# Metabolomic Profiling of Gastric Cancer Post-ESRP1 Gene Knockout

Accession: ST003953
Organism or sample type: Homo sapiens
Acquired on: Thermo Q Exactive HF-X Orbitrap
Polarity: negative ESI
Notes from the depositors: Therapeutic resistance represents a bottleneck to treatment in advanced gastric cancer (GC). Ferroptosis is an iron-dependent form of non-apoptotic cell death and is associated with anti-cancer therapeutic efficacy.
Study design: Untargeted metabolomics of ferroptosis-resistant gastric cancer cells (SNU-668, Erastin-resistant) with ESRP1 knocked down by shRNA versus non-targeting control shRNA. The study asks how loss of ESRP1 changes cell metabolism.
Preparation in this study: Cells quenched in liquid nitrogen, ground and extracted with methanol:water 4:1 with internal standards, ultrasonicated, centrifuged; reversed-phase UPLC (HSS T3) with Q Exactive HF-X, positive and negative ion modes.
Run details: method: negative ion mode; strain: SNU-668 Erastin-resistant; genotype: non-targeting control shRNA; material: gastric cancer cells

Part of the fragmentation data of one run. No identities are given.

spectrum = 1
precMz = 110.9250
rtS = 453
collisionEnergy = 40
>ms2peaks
91.995;2.3, 110.925;100.0
//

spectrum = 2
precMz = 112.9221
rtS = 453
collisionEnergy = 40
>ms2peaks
97.930;3.0, 112.922;100.0
//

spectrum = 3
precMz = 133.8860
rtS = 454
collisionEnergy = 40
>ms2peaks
92.024;8.6, 99.924;18.5, 130.840;3.4, 133.886;100.0
//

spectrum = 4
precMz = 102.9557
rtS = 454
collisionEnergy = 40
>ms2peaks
58.418;31.4, 72.488;33.2, 92.959;100.0, 95.414;40.5
//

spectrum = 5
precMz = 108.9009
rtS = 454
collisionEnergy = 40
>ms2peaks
108.900;100.0
//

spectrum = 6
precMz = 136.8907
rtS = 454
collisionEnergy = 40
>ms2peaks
94.930;26.5, 110.925;100.0, 136.891;14.2
//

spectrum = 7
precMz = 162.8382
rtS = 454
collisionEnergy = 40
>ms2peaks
136.930;0.6, 162.838;100.0
//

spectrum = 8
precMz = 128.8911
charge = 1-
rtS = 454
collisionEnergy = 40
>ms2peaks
128.846;0.7, 128.891;100.0, 128.926;1.7, 128.936;0.7
//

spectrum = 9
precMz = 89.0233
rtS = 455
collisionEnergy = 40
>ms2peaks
59.610;1.3, 71.013;3.5, 89.023;100.0
//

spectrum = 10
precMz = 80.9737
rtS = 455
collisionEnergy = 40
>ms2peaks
50.765;79.3, 52.395;100.0, 55.426;80.8, 55.551;80.3, 62.095;85.8,
64.297;90.5, 72.175;85.8, 77.014;87.8
//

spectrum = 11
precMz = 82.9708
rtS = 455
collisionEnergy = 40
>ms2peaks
67.966;100.0, 71.089;87.2
//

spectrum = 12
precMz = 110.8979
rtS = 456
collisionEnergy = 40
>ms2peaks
110.898;3.7, 110.925;100.0, 110.951;2.9, 111.019;15.9
//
